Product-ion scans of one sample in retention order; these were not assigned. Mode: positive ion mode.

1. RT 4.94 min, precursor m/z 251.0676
- Large (> 15 %): 95.084 99.082 107.048 107.085 115.072 121.028 135.079 149.081 150.089 151.074 152.103 163.111 173.095 175.145 177.055 182.063 182.088 191.024 191.097 191.127 194.074 215.174 220.107 229.086 233.129 234.150 235.029 235.160
- Small (≤ 15 %): 122.032 131.076 151.145 195.088 206.092 215.151 221.139 223.113

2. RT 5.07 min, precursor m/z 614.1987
- Large (> 15 %): 354.095 355.097
- Small (≤ 15 %): 279.062 283.094 284.099 324.047 325.048 339.071 340.077 356.099 372.106

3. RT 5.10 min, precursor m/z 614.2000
- Large (> 15 %): 283.095 354.095 355.101
- Small (≤ 15 %): 109.103 127.037 134.063 176.078 182.070 189.055 205.050 207.069 243.101 247.120 259.094 273.060 275.164 279.066 281.073 281.166 283.136 284.095 284.168 289.056 290.054 305.027 318.133 324.052 327.158 351.119 356.101 359.214 367.127 377.251 514.138 593.161 594.162

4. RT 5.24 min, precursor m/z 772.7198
- Large (> 15 %): 205.049 258.078 259.096 261.112 287.079 302.102 303.109
- Small (≤ 15 %): 105.034 106.037 177.056 200.107 206.054 243.103 254.116 255.124 257.067 257.113 260.103 262.112 269.068 272.054 286.070 304.107 325.029 358.059 361.043 376.072 469.217 470.227 475.213 477.224 537.208 639.200 641.143 642.146 659.154

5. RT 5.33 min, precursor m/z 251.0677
- Large (> 15 %): 251.069
- Small (≤ 15 %): 134.062

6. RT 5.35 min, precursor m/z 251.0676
- Large (> 15 %): 251.068

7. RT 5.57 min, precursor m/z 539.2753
- Large (> 15 %): 176.071 187.037 208.098 209.103 214.093 216.113 229.086 230.097 231.127 241.123 279.137 281.075 300.160 321.106 349.061 350.143 430.200 441.197 462.227 490.241 508.261 509.264 521.260
- Small (≤ 15 %): 212.070 222.111 231.088 240.116 246.108 247.115 253.121 265.085 296.115 331.050 489.240 537.151 537.263

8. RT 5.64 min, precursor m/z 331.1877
- Large (> 15 %): 331.188
- Small (≤ 15 %): 131.049 173.058 175.042 183.081 201.052 203.035 204.040 213.053 214.060 215.027 229.048 230.043 232.063 245.082 246.083 255.067 257.082 259.099 269.080 271.096 272.098 273.080 281.076 281.117 299.130 300.134 302.083 309.069 311.129 313.150 317.087 329.094 329.139

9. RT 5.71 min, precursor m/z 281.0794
- Large (> 15 %): 281.080

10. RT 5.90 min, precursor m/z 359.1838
- Large (> 15 %): 275.091 359.183
- Small (≤ 15 %): 121.047 131.082 134.063 141.048 145.099 157.100 160.118 161.131 163.037 170.079 185.095 201.093 204.100 214.065 217.122 229.085 231.072 241.081 245.077 257.079 257.115 259.091 259.166 273.055 276.096 301.144 302.156 311.170 313.132 331.202 338.064 345.103 357.166 357.246

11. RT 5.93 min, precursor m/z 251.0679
- Large (> 15 %): 151.088 195.067 251.067
- Small (≤ 15 %): 82.072 109.065 121.100 125.061 130.079 131.046 136.051 137.061 143.085 147.081 153.059 165.070 166.097 169.095 173.100 177.050 179.108 183.067 188.023 195.097 196.069 204.057 219.174 232.129 249.184

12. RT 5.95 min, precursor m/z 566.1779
- Large (> 15 %): 251.068 338.100 339.104
- Small (≤ 15 %): 145.100 168.086 227.031 229.088 252.070 267.100 269.077 284.053 286.072 287.071 316.118 317.118 323.096 324.019 340.111 345.073 353.096 356.110 357.048 357.109 372.072 390.080 408.090 492.167 510.159 563.172 564.182

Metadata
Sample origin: Citrus sinensis
Acquired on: maXis 4G
Preparation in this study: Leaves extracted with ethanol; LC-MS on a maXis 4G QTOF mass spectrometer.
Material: leaf
Extract: ethanol
Method: maXis 4G LC-MS
Project: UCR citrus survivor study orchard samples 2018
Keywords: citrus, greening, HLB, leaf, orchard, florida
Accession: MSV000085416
